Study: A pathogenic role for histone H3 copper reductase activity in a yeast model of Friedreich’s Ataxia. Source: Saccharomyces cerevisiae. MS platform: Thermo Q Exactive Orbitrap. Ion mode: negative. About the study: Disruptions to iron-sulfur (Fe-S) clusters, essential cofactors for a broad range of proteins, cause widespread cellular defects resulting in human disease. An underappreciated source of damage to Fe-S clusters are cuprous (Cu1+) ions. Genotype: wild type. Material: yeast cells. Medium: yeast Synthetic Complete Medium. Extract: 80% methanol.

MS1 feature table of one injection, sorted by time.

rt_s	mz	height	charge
742	173.1635	2.8e6	1
742	173.1091	2.6e6	-
742	173.0751	1.9e6	1
776	191.0185	5.3e6	1
856	238.8909	1.9e6	-
869	166.0530	1.7e6	-
889	116.9271	1.9e6	-
955	100.9841	3.1e6	-
958	220.8861	7.1e6	-
958	138.9400	3.5e6	-
958	182.9300	2.2e6	-
958	200.9406	1.6e6	-
961	276.8528	2.4e6	-
961	320.8424	2.0e6	-
961	358.7984	1.9e6	-
964	72.9682	1.7e7	-
967	236.8602	1.1e8	1
967	116.9581	1.0e8	1
967	160.9480	7.1e7	1
967	198.9040	6.3e7	1
967	336.8166	4.1e7	1
967	154.9141	3.3e7	1
967	436.7724	2.1e7	1
967	298.8607	2.1e7	1
967	292.8269	2.0e7	1
967	139.9740	1.9e7	1
967	216.9148	1.9e7	1
967	95.9842	1.6e7	1
967	374.7722	1.4e7	1
967	254.8709	1.2e7	1
967	474.7281	9.8e6	1
967	398.8166	9.6e6	1
967	536.7283	9.5e6	1
967	301.8271	9.3e6	1
967	260.9049	9.1e6	1
967	512.6837	6.1e6	1
967	172.9246	5.6e6	-
967	636.6845	5.4e6	1
967	401.7831	5.4e6	1
967	574.6841	5.4e6	1
967	430.7384	5.2e6	1
967	674.6404	4.7e6	1
967	357.7934	3.4e6	-
967	612.6399	3.4e6	1
967	712.5964	2.6e6	1
967	219.8811	2.5e6	-
967	179.9093	2.5e6	-
967	498.7727	2.4e6	1
967	141.9533	2.4e6	-
967	363.8275	2.3e6	-
967	177.9301	2.2e6	-
967	317.8218	2.2e6	-
967	392.7829	2.1e6	-
967	598.7287	2.0e6	1
967	736.6408	2.0e6	1
967	417.7781	1.9e6	-
967	524.7061	1.8e6	-
967	525.7051	1.8e6	1
967	360.8610	1.8e6	-
967	240.8565	1.7e6	-
967	97.9635	1.7e6	-
967	650.5957	1.6e6	-
967	812.5526	1.6e6	1
967	774.5968	1.6e6	1
967	115.9741	1.5e6	-
1134	116.9271	1.8e6	-
1375	283.2635	3.9e6	1
